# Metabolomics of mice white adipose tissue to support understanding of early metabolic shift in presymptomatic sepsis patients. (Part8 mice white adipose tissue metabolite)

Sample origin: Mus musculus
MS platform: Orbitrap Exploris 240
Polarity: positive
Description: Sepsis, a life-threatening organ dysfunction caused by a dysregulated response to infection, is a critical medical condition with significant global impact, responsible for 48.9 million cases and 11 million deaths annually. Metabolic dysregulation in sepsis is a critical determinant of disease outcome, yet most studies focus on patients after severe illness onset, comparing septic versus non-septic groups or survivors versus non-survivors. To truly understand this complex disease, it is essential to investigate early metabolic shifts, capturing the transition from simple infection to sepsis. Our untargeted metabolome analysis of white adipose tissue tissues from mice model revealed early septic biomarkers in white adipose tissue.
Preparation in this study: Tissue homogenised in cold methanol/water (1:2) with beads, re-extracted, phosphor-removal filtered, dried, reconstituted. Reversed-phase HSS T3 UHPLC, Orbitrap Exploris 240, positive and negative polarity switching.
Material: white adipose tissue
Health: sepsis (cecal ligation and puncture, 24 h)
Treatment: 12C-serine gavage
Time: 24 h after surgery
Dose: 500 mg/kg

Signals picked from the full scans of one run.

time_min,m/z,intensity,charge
6.22,109.101,1.4e5,-
6.22,305.157,1.1e5,-
6.22,185.114,9.5e4,-
6.22,173.081,8.8e4,-
6.22,517.356,8.2e4,-
6.22,127.125,7.3e4,-
6.22,131.961,6.8e4,-
6.22,307.207,6.8e4,-
6.23,135.102,4.7e5,-
6.23,374.239,2.9e5,1
6.23,73.065,2.7e5,-
6.23,432.280,1.8e5,-
6.23,357.212,1.8e5,-
6.23,190.107,7.5e4,-
6.26,372.187,4.3e5,-
6.26,187.144,1.8e5,-
6.26,170.117,1.3e5,-
6.28,209.138,4.0e5,-
6.28,69.070,6.6e4,-
6.30,175.096,5.7e4,-
6.30,248.149,5.3e4,-
6.31,330.212,2.1e5,-
6.31,122.096,2.0e5,-
6.31,341.181,1.9e5,-
6.31,360.238,6.1e4,-
6.31,263.149,6.1e4,-
6.31,320.207,5.8e4,-
6.32,294.861,5.3e5,3
6.32,227.175,3.5e5,1
6.32,169.086,3.1e5,1
6.32,185.078,3.0e5,-
6.32,145.086,2.8e5,-
6.32,344.207,1.7e5,-
6.32,231.170,1.3e5,-
6.32,882.570,6.0e4,1
6.33,187.096,1.6e5,-
6.33,199.144,1.5e5,-
6.33,388.233,1.3e5,-
6.33,204.123,1.3e5,-
6.33,109.065,1.1e5,-
6.33,284.170,1.1e5,-
6.33,267.144,1.1e5,-
6.33,266.147,9.9e4,-
6.33,476.307,9.3e4,-
6.33,223.094,7.7e4,-
6.33,211.094,6.6e4,-
6.33,405.524,6.4e4,-
6.33,540.029,6.4e4,3
6.33,154.123,6.2e4,-
6.34,183.102,4.2e5,1
6.34,278.186,4.1e5,2
6.34,165.091,1.2e5,-
6.34,158.096,1.0e5,-
6.34,152.020,9.2e4,-
6.34,318.191,9.0e4,-
6.34,555.365,6.7e4,-
6.34,405.273,6.6e4,2
6.35,418.265,2.9e5,1
6.35,239.137,2.1e5,-
6.35,172.133,2.0e5,-
6.35,149.023,6.9e4,-
6.35,112.112,6.3e4,-
6.36,252.166,5.3e5,2
6.36,225.110,1.2e5,-
6.36,156.138,1.2e5,-
6.36,342.170,5.9e4,-
6.38,167.107,1.7e5,-
6.38,253.227,1.5e5,-
6.38,287.081,1.1e5,-
6.38,101.096,5.9e4,-
6.39,253.164,5.4e5,1
6.39,188.152,4.1e5,-
6.39,416.212,3.6e5,1
6.39,416.228,1.9e5,-
6.39,102.091,1.8e5,-
6.39,128.131,9.9e4,-
6.39,181.086,7.1e4,-
6.40,283.213,1.1e5,-
6.40,199.097,8.0e4,-
6.41,419.775,1.6e5,-
6.41,278.232,1.5e5,-
6.41,197.128,8.2e4,-
6.41,581.380,7.3e4,-
6.41,287.149,6.5e4,-
6.41,237.133,6.2e4,-
6.42,211.144,1.0e5,-
6.42,149.074,9.8e4,-
6.43,278.888,7.3e4,-
6.43,202.137,5.8e4,-
6.43,350.207,5.7e4,-
6.44,358.222,3.2e5,-
6.44,374.239,1.7e5,-
6.44,279.134,1.5e5,-
6.44,129.055,1.3e5,-
6.44,118.979,8.7e4,-
6.44,72.044,7.1e4,-
6.44,207.099,5.3e4,-
6.46,202.180,4.1e5,-
6.46,81.070,2.0e5,-
6.46,234.134,1.8e5,-
6.46,127.075,1.4e5,-
6.46,188.128,8.4e4,-
6.46,122.060,5.4e4,-
6.47,156.102,2.7e5,-
6.47,462.291,1.4e5,-
6.47,298.097,1.2e5,-
6.47,270.191,9.9e4,-
6.47,174.112,9.6e4,-
6.47,139.075,8.9e4,-
6.47,104.071,6.3e4,-
6.48,650.359,5.7e5,3
6.48,389.588,3.1e5,3
6.48,460.239,2.5e5,-
6.48,148.097,7.3e4,-
6.48,243.122,6.1e4,-
6.49,328.197,1.8e5,-
6.49,158.118,1.7e5,-
6.49,222.149,1.2e5,-
6.49,450.762,1.1e5,-
6.49,141.000,5.5e4,-
6.50,141.091,1.4e5,-
6.50,116.986,1.1e5,-
6.50,179.128,1.0e5,-
6.50,218.139,9.4e4,-
6.50,141.102,8.1e4,-
6.50,180.100,5.9e4,-
6.50,253.068,5.6e4,-
6.51,163.096,4.4e5,-
6.51,71.049,2.8e5,-
6.51,111.092,1.4e5,-
6.51,567.364,1.3e5,-
6.51,200.128,9.9e4,-
6.51,209.165,8.0e4,-
6.52,414.249,3.8e5,-
6.52,665.290,2.0e5,2
6.52,191.128,1.1e5,-
6.52,97.101,6.4e4,-
6.53,204.138,2.0e5,-
6.53,314.217,2.0e5,-
6.53,297.191,1.9e5,-
6.53,99.044,1.4e5,-
6.53,160.133,1.3e5,-
6.53,357.215,8.8e4,-
6.53,157.086,8.2e4,-
6.53,114.128,7.5e4,-
6.53,142.123,5.4e4,-
6.55,195.088,2.7e5,-
6.55,418.265,2.0e5,-
6.55,478.240,1.1e5,-
6.55,217.107,9.6e4,-
6.56,372.202,4.3e5,-
6.56,253.164,3.2e5,-
6.56,504.265,2.2e5,-
6.56,213.073,1.0e5,-
6.56,197.081,7.0e4,-
6.57,670.592,1.3e5,-
6.57,349.217,1.3e5,-
6.57,893.453,1.1e5,3
6.58,223.154,2.8e5,-
6.58,415.254,1.4e5,-
6.59,97.065,1.0e5,-
6.59,177.091,8.4e4,-
6.59,432.783,5.7e4,-
6.59,144.102,5.5e4,-
6.60,490.286,6.0e5,1
6.60,372.223,2.2e5,-
6.60,314.217,1.6e5,-
6.60,314.850,1.3e5,-
6.60,312.165,9.3e4,-
6.60,230.175,7.6e4,-
6.62,497.480,4.3e5,2
6.62,225.160,2.6e5,-
6.63,187.096,3.2e5,-
6.63,171.102,2.6e5,-
6.63,125.096,1.6e5,-
6.63,111.080,1.5e5,-
6.63,199.126,1.4e5,-
6.63,123.080,1.1e5,-
6.63,209.078,9.7e4,-
6.63,204.123,9.2e4,-
6.63,155.107,8.8e4,-
6.63,151.075,7.9e4,-
6.63,248.113,6.0e4,-
6.63,252.159,5.3e4,-
6.63,88.039,5.2e4,-
6.64,393.755,3.0e5,2
6.64,462.291,1.5e5,-
6.66,165.010,5.6e5,-
6.67,534.312,5.3e5,-
6.67,151.032,5.3e5,-
6.67,680.775,4.9e5,-
6.67,680.976,4.9e5,-
6.67,116.062,4.6e5,-
6.67,143.107,4.0e5,-
6.69,88.968,3.3e5,-
6.69,164.984,2.7e5,-
6.71,483.646,2.6e5,-
6.71,165.091,2.5e5,-
6.72,167.107,4.6e5,-
6.72,267.180,4.2e5,-
6.72,73.065,3.5e5,-
6.72,887.234,3.4e5,1
6.72,185.117,3.3e5,-
6.72,710.390,2.9e5,-
6.72,710.188,2.2e5,-
6.72,432.280,1.5e5,-
6.72,199.126,1.4e5,-
6.72,84.044,1.3e5,-
6.72,148.039,1.0e5,-
6.73,393.755,5.5e5,2
6.73,240.181,3.5e5,-
6.73,183.101,2.8e5,-
6.73,394.754,2.2e5,2
6.73,187.126,2.1e5,-
6.73,223.154,2.0e5,-
6.73,117.055,1.5e5,-
6.73,129.091,1.4e5,-
6.73,130.086,1.4e5,-
6.73,100.112,1.1e5,-
6.73,99.080,7.7e4,-
6.73,103.075,7.5e4,-
6.73,131.118,7.1e4,-
6.73,205.084,7.0e4,-
6.73,207.099,6.8e4,-
6.74,306.191,4.4e5,-
6.74,578.338,4.0e5,-
6.74,194.025,1.5e5,-
6.74,324.165,1.3e5,-
6.74,786.505,8.7e4,-
6.74,444.808,5.8e4,-
6.75,206.154,5.5e5,-
6.75,123.117,4.5e5,-
6.75,310.150,4.3e5,1
6.75,209.115,3.4e5,-
6.75,107.085,2.6e5,-
6.75,169.122,1.4e5,-
6.75,151.112,1.4e5,-
6.75,271.116,9.3e4,-
6.75,187.096,8.7e4,-
6.75,88.039,5.4e4,-
6.75,125.060,5.4e4,-
6.76,460.275,2.5e5,-
6.76,225.132,2.3e5,-
6.76,490.807,8.6e4,-
6.76,199.058,7.4e4,-
6.76,252.159,6.4e4,-
6.76,190.077,6.3e4,-
6.77,233.102,4.4e5,-
6.77,117.091,2.5e5,-
6.77,293.123,2.2e5,-
6.77,550.344,1.1e5,-
6.77,331.079,8.5e4,-
6.77,316.108,8.1e4,-
6.78,346.324,4.7e5,3
6.78,622.364,2.1e5,-
6.78,733.127,1.9e5,2
6.78,311.686,1.8e5,-
6.78,518.982,1.4e5,-
6.78,349.202,9.9e4,-
6.78,244.154,9.0e4,-
6.78,253.141,6.2e4,-
6.78,91.054,5.6e4,-
6.78,105.070,5.4e4,-
6.80,193.143,5.6e5,1
6.80,215.125,3.4e5,-
6.80,712.343,1.3e5,-
6.80,712.093,1.2e5,2
6.80,117.070,8.4e4,-
6.80,148.097,7.2e4,-
6.81,559.292,3.3e5,-
6.81,188.093,2.6e5,-
6.81,88.022,2.4e5,-
6.81,704.358,2.3e5,-
6.81,559.493,2.3e5,-
6.81,328.233,1.8e5,-
6.81,311.207,1.6e5,-
6.81,559.091,1.6e5,-
6.81,400.218,1.2e5,-
6.82,131.052,1.0e5,-
6.82,594.370,9.8e4,-
6.82,283.152,6.7e4,-
6.83,304.696,2.6e5,-
6.83,296.183,2.2e5,-
6.83,504.302,2.1e5,-
6.83,350.217,1.7e5,-
6.83,342.212,1.6e5,-
6.83,143.070,1.5e5,-
6.83,211.094,6.5e4,-
6.84,153.091,3.4e5,-
6.84,152.107,3.4e5,-
6.84,125.096,2.8e5,-
6.84,202.144,2.7e5,-
6.84,142.123,2.1e5,-
6.84,135.080,1.8e5,-
6.84,167.091,1.6e5,-
6.84,203.128,1.3e5,-
6.84,182.118,8.5e4,-
6.85,232.154,2.7e5,-
6.85,211.133,2.2e5,-
6.85,214.144,2.1e5,-
6.85,154.123,1.3e5,-
6.85,446.296,1.2e5,-
6.85,159.102,1.0e5,-
6.85,181.084,9.0e4,-
6.85,213.112,8.2e4,-
6.85,89.964,7.0e4,-
6.86,867.319,4.6e5,-
6.86,780.688,4.5e5,-
6.86,780.889,4.3e5,-
6.86,867.208,4.1e5,-
6.86,780.789,4.1e5,-
6.86,780.488,4.1e5,-
6.86,780.588,3.4e5,-
6.86,709.809,2.6e5,-
6.86,867.096,2.6e5,3
6.86,867.542,2.5e5,-
6.86,867.653,1.9e5,-
6.86,780.987,1.8e5,-
6.86,709.990,1.3e5,-
6.87,109.101,4.6e5,-
6.87,326.709,4.5e5,-
6.87,364.225,2.2e5,-
6.87,187.133,1.4e5,-
6.87,355.712,1.4e5,-
6.87,786.084,1.2e5,-
6.87,210.089,1.2e5,-
6.87,287.148,1.1e5,-
6.87,255.121,1.1e5,-
6.87,119.085,8.7e4,-
6.87,242.115,8.6e4,-
6.87,67.054,6.5e4,-
6.88,163.039,2.3e5,-
6.88,548.328,1.9e5,-
6.90,372.259,1.9e5,-
6.90,197.117,7.9e4,-
6.91,241.068,5.3e5,-
6.91,140.107,4.4e5,-
6.91,95.085,4.1e5,-
6.91,283.105,2.5e5,-
6.91,386.239,2.0e5,-
6.91,112.112,1.4e5,-
6.92,696.438,5.7e5,1
6.92,357.236,5.0e5,-
6.92,348.722,4.0e5,-
6.92,239.089,3.1e5,-
6.92,155.070,2.4e5,-
6.92,807.170,2.2e5,-
6.92,792.864,1.6e5,-
6.92,792.918,1.5e5,-
6.92,237.170,1.5e5,-
6.92,111.044,1.4e5,-
6.92,196.170,1.3e5,-
6.92,89.071,1.0e5,-
6.92,144.065,8.9e4,-
6.92,139.075,8.6e4,-
6.92,156.102,8.2e4,-
6.92,175.036,6.0e4,-
6.93,837.673,1.4e5,-
6.93,792.743,1.1e5,-
6.94,350.207,3.8e5,-
6.94,408.252,2.1e5,-
6.94,111.080,1.1e5,-
6.94,136.062,5.9e4,-
6.94,129.091,5.6e4,-
6.95,227.175,4.4e5,-
6.95,294.179,3.8e5,-
6.95,370.736,3.5e5,2
6.95,272.197,3.4e5,-
6.95,740.464,2.9e5,-
6.95,662.857,2.8e5,-
6.95,298.163,2.1e5,-
6.95,87.044,2.0e5,-
6.95,169.086,2.0e5,-
6.95,201.112,1.3e5,-
6.95,416.285,1.3e5,-
6.95,258.170,1.3e5,-
6.95,129.052,6.2e4,-
6.96,199.094,5.5e5,-
6.96,115.075,3.9e5,-
6.96,182.190,3.4e5,-
6.96,159.102,2.9e5,-
6.96,177.112,1.7e5,-
6.96,85.065,1.1e5,-
6.96,578.040,1.0e5,-
6.96,90.091,8.6e4,-
6.96,198.149,8.1e4,-
6.96,243.122,7.3e4,-
6.96,166.086,6.9e4,-
6.96,123.092,6.9e4,-
6.96,223.094,5.8e4,-
6.97,453.344,4.0e5,1
6.97,163.977,2.5e5,-
6.97,933.464,2.3e5,-
6.97,430.265,1.8e5,-
6.97,672.976,1.6e5,-
6.97,231.135,1.5e5,-
6.97,926.690,1.0e5,-
6.97,151.075,1.0e5,-
6.97,213.147,7.7e4,-
6.98,933.407,2.0e5,-
